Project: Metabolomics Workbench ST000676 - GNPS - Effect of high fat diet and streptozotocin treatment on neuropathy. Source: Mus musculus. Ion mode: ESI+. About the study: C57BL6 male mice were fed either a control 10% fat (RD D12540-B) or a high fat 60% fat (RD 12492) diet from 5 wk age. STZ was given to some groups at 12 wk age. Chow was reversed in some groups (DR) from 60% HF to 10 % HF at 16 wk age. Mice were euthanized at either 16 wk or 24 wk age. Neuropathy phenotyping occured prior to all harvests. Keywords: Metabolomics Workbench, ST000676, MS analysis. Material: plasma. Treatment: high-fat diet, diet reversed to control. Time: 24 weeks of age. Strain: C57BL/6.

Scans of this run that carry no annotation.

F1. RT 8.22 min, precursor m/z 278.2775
98.9758 (4) | 149.0210 (100) | 158.0124 (8) | 205.0879 (13)

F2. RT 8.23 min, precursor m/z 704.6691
59.0613 (6) | 184.0687 (2) | 317.2198 (2) | 335.2244 (4) | 336.2303 (2) | 369.3513 (9) | 370.3571 (12) | 589.5587 (2) | 628.5949 (2) | 704.6673 (100)

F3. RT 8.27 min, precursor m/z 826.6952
184.0734 (25) | 419.3571 (5) | 548.4984 (11) | 654.5912 (6) | 654.6180 (7) | 778.6171 (20) | 815.7010 (100)

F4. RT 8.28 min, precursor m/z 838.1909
654.6155 (63) | 655.6214 (26) | 778.6092 (100) | 779.6075 (64) | 838.1822 (23)

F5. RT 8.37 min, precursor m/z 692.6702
301.1408 (29) | 302.1431 (23) | 413.2655 (69) | 414.2709 (100) | 692.6675 (27)

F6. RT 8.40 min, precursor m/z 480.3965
88.1118 (85) | 89.1151 (28) | 167.9888 (8) | 417.3770 (4) | 462.2498 (10) | 480.3944 (100)

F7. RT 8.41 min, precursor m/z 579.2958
301.1411 (100) | 579.2942 (21)

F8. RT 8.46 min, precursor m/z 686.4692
149.0211 (30) | 167.0324 (7) | 205.0853 (8) | 279.1591 (35) | 391.2847 (100)

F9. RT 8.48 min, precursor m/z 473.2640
59.0607 (20) | 128.9513 (4) | 195.0796 (10) | 301.1369 (11) | 372.3203 (7) | 413.2668 (4) | 413.2797 (6) | 414.2601 (14) | 414.2917 (4) | 473.2647 (100)

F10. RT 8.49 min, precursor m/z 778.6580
209.0144 (8) | 221.0474 (14) | 473.3269 (12) | 473.3414 (8) | 489.3230 (7) | 491.3409 (8) | 579.5427 (8) | 637.5651 (7) | 743.6282 (100) | 761.6417 (17)

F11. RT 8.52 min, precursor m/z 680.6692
59.0622 (12) | 495.2658 (5) | 551.3294 (8) | 604.6066 (4) | 607.3926 (11) | 663.4549 (36) | 680.6680 (100)

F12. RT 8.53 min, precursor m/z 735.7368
88.1118 (22) | 264.2679 (2) | 630.6173 (18) | 648.6296 (8) | 735.7368 (100)

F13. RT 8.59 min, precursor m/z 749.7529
102.1256 (28) | 369.3451 (8) | 369.3589 (5) | 370.3545 (19) | 371.3420 (11) | 371.3582 (5) | 380.1940 (6) | 630.5976 (7) | 732.6184 (6) | 749.7507 (100)

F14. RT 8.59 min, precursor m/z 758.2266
147.0643 (2) | 184.0716 (3) | 221.0836 (3) | 281.0512 (15) | 341.0195 (7) | 355.0694 (5) | 415.0385 (5) | 429.0896 (10) | 503.1083 (14) | 758.2248 (100)

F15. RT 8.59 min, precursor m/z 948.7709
670.6125 (100)

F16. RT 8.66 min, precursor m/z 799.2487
59.0618 (7) | 149.0222 (6) | 184.0698 (4) | 261.1488 (2) | 279.1539 (4) | 391.2842 (32) | 392.2889 (28) | 737.4362 (2) | 781.5137 (2) | 799.2524 (100)

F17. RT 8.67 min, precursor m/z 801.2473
59.0622 (5) | 184.0725 (16) | 219.1739 (66) | 393.2909 (4) | 659.6132 (6) | 659.6384 (5) | 660.6403 (25) | 741.4305 (5) | 784.5248 (12) | 801.2474 (100)

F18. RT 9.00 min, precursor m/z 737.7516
88.1120 (22) | 264.2672 (2) | 579.5359 (1) | 614.6221 (1) | 632.6378 (15) | 650.6492 (7) | 702.5731 (3) | 720.5173 (1) | 720.5856 (1) | 737.7526 (100)

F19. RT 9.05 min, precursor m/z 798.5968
149.0222 (13) | 167.0338 (5) | 184.0726 (6) | 279.1593 (7) | 391.2852 (100) | 780.5573 (13)

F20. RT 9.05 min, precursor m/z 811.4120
184.0723 (7) | 709.3837 (29) | 811.4100 (100)

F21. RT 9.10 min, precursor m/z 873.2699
59.0618 (4) | 184.0744 (3) | 268.9786 (2) | 575.5121 (1) | 786.6070 (25) | 855.7233 (1) | 856.7725 (1) | 870.4877 (1) | 873.2740 (100)

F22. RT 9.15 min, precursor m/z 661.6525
301.1410 (13) | 346.3354 (6) | 360.3491 (5) | 383.1467 (4) | 626.6120 (100) | 661.6467 (15)

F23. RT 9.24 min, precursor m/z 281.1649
149.0223 (53) | 150.0256 (78) | 151.0274 (100) | 206.0885 (9) | 207.0906 (17) | 281.1652 (25)

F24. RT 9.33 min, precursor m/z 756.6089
337.2423 (14) | 397.2932 (1) | 636.5346 (1) | 696.5867 (30) | 756.6088 (100)

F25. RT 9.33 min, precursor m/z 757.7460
100.1116 (22) | 337.2405 (31) | 338.2444 (22) | 397.2951 (6) | 398.2929 (4) | 696.5828 (8) | 697.5908 (98) | 757.7507 (100)

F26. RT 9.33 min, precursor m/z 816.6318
337.2372 (6) | 696.5881 (20) | 756.6107 (100) | 816.6387 (34)

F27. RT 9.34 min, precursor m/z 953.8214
149.0223 (6) | 205.0840 (10) | 279.1586 (36) | 360.3519 (8) | 640.6307 (100) | 658.6370 (5) | 675.6664 (40)

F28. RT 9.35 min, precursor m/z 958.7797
301.1412 (27) | 680.6235 (100) | 958.7795 (43)

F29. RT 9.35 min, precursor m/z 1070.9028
413.2659 (75) | 680.6224 (82) | 1070.8997 (100)

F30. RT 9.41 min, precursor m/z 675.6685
360.3534 (15) | 640.6313 (100) | 675.6693 (12)

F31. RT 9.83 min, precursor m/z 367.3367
88.1120 (100) | 89.1152 (36) | 367.3381 (6)

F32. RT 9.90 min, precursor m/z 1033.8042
59.0619 (2) | 875.7034 (1) | 938.5724 (1) | 948.6761 (1) | 948.7180 (3) | 951.7275 (1) | 973.7218 (12) | 975.7405 (11) | 1016.8601 (1) | 1033.8130 (100)

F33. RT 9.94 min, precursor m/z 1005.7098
923.7139 (100) | 1005.7103 (74)

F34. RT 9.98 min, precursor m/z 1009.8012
59.0623 (3) | 851.7184 (1) | 924.7148 (4) | 927.7504 (1) | 949.7274 (10) | 951.6862 (1) | 951.7415 (5) | 951.7873 (1) | 965.7106 (1) | 1009.8034 (100)

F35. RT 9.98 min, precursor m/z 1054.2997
184.0723 (7) | 221.0837 (3) | 281.0513 (4) | 295.1046 (2) | 341.0185 (2) | 355.0701 (10) | 429.0905 (6) | 503.1098 (6) | 1037.2838 (4) | 1054.3003 (100)

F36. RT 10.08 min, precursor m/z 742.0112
576.8367 (1) | 577.8499 (19) | 659.9269 (11) | 742.0123 (100)

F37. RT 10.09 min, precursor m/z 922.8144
575.5020 (45) | 576.5081 (79) | 577.5115 (71) | 600.5083 (50) | 601.5146 (64) | 602.5243 (59) | 603.5275 (61) | 623.4988 (43) | 625.5131 (40) | 905.7554 (100)

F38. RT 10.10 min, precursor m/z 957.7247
875.7139 (100) | 899.7153 (13)

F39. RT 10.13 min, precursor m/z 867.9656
523.4716 (34) | 563.7953 (100) | 564.8005 (96) | 565.7921 (43) | 575.5132 (26) | 577.5003 (23) | 577.5262 (27) | 611.8832 (66) | 612.8875 (48) | 613.9065 (20)

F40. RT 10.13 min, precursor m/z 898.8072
597.4890 (15) | 598.4932 (43) | 599.5008 (67) | 600.5092 (59) | 601.5146 (81) | 602.5246 (53) | 603.5275 (66) | 627.5292 (10) | 863.7440 (13) | 881.7548 (100)

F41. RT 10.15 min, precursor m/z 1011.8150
59.0618 (3) | 374.2144 (1) | 429.3706 (2) | 430.3813 (2) | 445.3715 (1) | 926.7379 (13) | 929.7297 (1) | 951.7271 (11) | 953.7541 (4) | 1011.8188 (100)

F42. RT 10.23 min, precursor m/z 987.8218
59.0623 (4) | 902.7311 (13) | 905.7430 (1) | 927.7294 (26) | 928.7153 (1) | 929.7543 (11) | 987.8148 (100)

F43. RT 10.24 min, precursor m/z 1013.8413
928.7358 (28) | 928.7645 (19) | 953.7177 (100) | 954.7155 (13)

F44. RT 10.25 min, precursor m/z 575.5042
149.0225 (10) | 150.0260 (3) | 205.0844 (7) | 206.0889 (4) | 239.2374 (1) | 279.1592 (14) | 280.1631 (14) | 296.1807 (1) | 297.1937 (1) | 575.5044 (100)

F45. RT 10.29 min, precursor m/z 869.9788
184.0689 (11) | 551.5021 (10) | 573.4829 (25) | 575.5069 (19) | 597.4814 (28) | 782.5728 (100) | 783.5680 (15) | 811.6006 (10) | 811.6501 (10) | 852.7361 (32)

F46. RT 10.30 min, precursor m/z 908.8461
264.2686 (14) | 563.5091 (10) | 586.5920 (17) | 599.5083 (7) | 601.5248 (6) | 604.6033 (25) | 881.7674 (5) | 890.7441 (6) | 890.8413 (100)

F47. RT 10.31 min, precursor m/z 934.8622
264.2680 (10) | 589.5186 (26) | 612.6099 (15) | 613.5232 (7) | 625.5219 (4) | 630.6182 (28) | 916.8494 (100) | 917.7679 (8)

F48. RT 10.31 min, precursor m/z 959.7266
877.7280 (100) | 959.7289 (53)

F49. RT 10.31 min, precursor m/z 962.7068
616.5283 (3) | 640.4984 (2) | 877.7252 (17) | 877.7642 (6) | 880.7360 (11) | 904.7502 (31) | 918.7309 (5) | 945.7903 (2) | 945.8212 (3) | 962.7095 (100)

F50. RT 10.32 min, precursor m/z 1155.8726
877.7238 (100) | 1155.8871 (15)

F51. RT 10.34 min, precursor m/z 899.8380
575.5044 (24) | 576.5079 (39) | 599.5040 (63) | 600.5072 (92) | 601.5197 (56) | 602.5219 (84) | 603.5358 (38) | 604.5381 (65) | 626.5236 (40) | 882.7646 (100)

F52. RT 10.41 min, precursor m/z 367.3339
88.1132 (100) | 89.1159 (35) | 367.3337 (29)

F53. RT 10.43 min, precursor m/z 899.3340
287.2368 (11) | 575.5027 (12) | 577.5189 (100) | 578.5225 (75) | 599.5032 (21) | 600.5070 (20) | 625.5190 (28) | 626.5228 (27) | 881.7619 (12) | 882.7651 (30)

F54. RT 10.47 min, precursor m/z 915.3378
609.8677 (12) | 610.8725 (64) | 611.8792 (66) | 612.8849 (52) | 613.8923 (28) | 614.8953 (5) | 915.3339 (100)

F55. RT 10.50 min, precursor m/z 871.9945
571.4551 (90) | 573.4733 (60) | 574.4808 (49) | 574.5084 (45) | 575.4999 (100) | 576.5142 (67) | 577.5427 (79) | 598.5217 (61) | 599.4977 (85) | 784.6063 (70)

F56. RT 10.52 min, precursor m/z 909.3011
604.8365 (10) | 605.8459 (13) | 606.8475 (12) | 607.8564 (10) | 608.8600 (10) | 609.8672 (9) | 610.8820 (7) | 611.8799 (4) | 905.7578 (4) | 909.3004 (100)

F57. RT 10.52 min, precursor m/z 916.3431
610.8754 (11) | 611.8801 (64) | 612.8862 (61) | 613.8926 (36) | 614.8975 (5) | 916.3416 (100)

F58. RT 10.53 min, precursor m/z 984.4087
88.1122 (10) | 89.1182 (1) | 102.1284 (6) | 369.3653 (1) | 984.4094 (100)

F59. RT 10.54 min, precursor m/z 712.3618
367.3294 (53) | 369.3499 (100) | 369.3644 (70) | 370.3518 (30) | 428.3463 (12) | 428.3762 (24) | 495.4412 (61) | 570.2914 (37) | 695.5647 (31)

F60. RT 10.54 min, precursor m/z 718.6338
369.3515 (15) | 370.3547 (58) | 371.3570 (84) | 372.3625 (56) | 373.3658 (14) | 718.6306 (100)

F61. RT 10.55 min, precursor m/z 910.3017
605.8422 (9) | 606.8475 (16) | 607.8534 (12) | 608.8637 (11) | 609.8599 (9) | 610.8694 (8) | 611.8818 (5) | 612.8842 (3) | 613.8796 (2) | 910.2990 (100)

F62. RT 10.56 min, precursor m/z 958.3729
59.0620 (4) | 88.1134 (3) | 102.1286 (2) | 675.5187 (1) | 958.3790 (100)

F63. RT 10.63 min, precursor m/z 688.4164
287.2686 (7) | 295.2232 (4) | 367.3310 (7) | 369.3505 (100) | 392.2897 (5) | 483.3658 (5) | 653.5260 (4)

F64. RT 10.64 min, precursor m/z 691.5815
147.1166 (5) | 161.1323 (5) | 243.2112 (4) | 369.3515 (100) | 370.3552 (97) | 674.5975 (7)

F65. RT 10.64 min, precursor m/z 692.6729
369.3521 (52) | 370.3553 (100) | 371.3590 (72) | 675.6018 (5)

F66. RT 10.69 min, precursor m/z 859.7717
561.5247 (2) | 562.5275 (3) | 564.5425 (3) | 577.5181 (47) | 603.5327 (28) | 841.7590 (2) | 842.7620 (3) | 859.7755 (100)

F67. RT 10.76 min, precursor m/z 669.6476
369.3510 (25) | 370.3556 (80) | 371.3586 (100) | 372.3627 (47)

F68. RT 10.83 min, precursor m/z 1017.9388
369.3506 (33) | 649.5971 (2) | 737.6971 (2) | 935.8033 (3) | 959.8028 (6) | 1017.9366 (100)

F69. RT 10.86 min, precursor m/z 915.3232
609.8623 (2) | 610.8751 (23) | 611.8796 (25) | 612.8838 (14) | 613.9010 (5) | 915.3351 (100)

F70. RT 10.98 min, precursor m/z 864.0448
563.5378 (52) | 564.5423 (100) | 565.5526 (7) | 566.5571 (12) | 589.5560 (9) | 590.5587 (22) | 591.5737 (6) | 592.5784 (13) | 604.5412 (11) | 846.8005 (19)

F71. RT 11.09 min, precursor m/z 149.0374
65.0400 (92) | 93.0334 (50) | 121.0281 (100)

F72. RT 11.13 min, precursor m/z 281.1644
122.0306 (4) | 149.0220 (52) | 150.0262 (70) | 151.0276 (100) | 205.0860 (4) | 206.0887 (8) | 207.0909 (19) | 281.1639 (24)

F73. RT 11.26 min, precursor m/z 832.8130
533.5275 (4) | 535.5452 (44) | 559.5474 (32) | 561.5608 (13) | 563.5875 (4) | 649.5021 (4) | 649.5208 (5) | 773.5009 (6) | 815.8446 (4) | 832.8133 (100)

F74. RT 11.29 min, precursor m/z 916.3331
589.5535 (5) | 601.5206 (5) | 611.8813 (24) | 612.8880 (26) | 613.8892 (7) | 617.5914 (22) | 619.6035 (43) | 643.5977 (8) | 899.8445 (12) | 916.3387 (100)

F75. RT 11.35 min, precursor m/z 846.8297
545.5319 (3) | 547.4719 (3) | 547.5466 (12) | 549.4884 (4) | 549.5627 (41) | 573.4944 (7) | 573.5606 (21) | 575.5076 (10) | 575.5842 (9) | 846.8276 (100)

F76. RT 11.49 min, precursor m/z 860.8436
533.5304 (2) | 559.5492 (11) | 561.5654 (22) | 563.5791 (35) | 587.5768 (10) | 589.5950 (8) | 843.8276 (2) | 860.8473 (100)

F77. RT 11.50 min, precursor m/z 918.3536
591.5684 (5) | 612.8863 (5) | 613.8917 (52) | 614.8953 (5) | 619.6000 (27) | 645.6194 (7) | 901.8517 (3) | 918.3566 (100)

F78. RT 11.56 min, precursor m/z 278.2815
98.9756 (7) | 121.0278 (4) | 149.0228 (100) | 158.0114 (19) | 205.0850 (18)

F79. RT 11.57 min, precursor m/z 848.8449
533.5304 (4) | 547.5491 (6) | 549.4906 (8) | 549.5634 (30) | 561.5668 (4) | 575.5027 (12) | 575.5764 (33) | 577.5200 (5) | 577.5933 (14) | 848.8453 (100)

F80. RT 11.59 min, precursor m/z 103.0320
58.0686 (3) | 58.9966 (2) | 59.0701 (2) | 59.9912 (5) | 60.0459 (19) | 60.0835 (11) | 61.0486 (15) | 61.0867 (16) | 86.0064 (5) | 103.0327 (100)

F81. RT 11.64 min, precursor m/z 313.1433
91.0537 (72) | 105.0286 (24) | 149.0220 (100) | 187.0292 (12) | 205.0841 (30) | 226.9855 (17) | 244.9562 (5) | 269.0352 (44) | 313.1445 (86)

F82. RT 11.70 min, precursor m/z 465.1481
74.0972 (9) | 104.9918 (5) | 186.9936 (15) | 301.1408 (100) | 465.1490 (19)

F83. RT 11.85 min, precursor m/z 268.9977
104.9912 (49) | 147.0004 (8) | 164.9504 (10) | 166.9510 (100) | 184.9606 (7) | 186.9940 (62) | 194.9566 (10) | 211.0003 (14) | 251.1988 (11) | 251.9711 (25)

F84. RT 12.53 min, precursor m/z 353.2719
74.0967 (100) | 75.0995 (29) | 292.9685 (7)
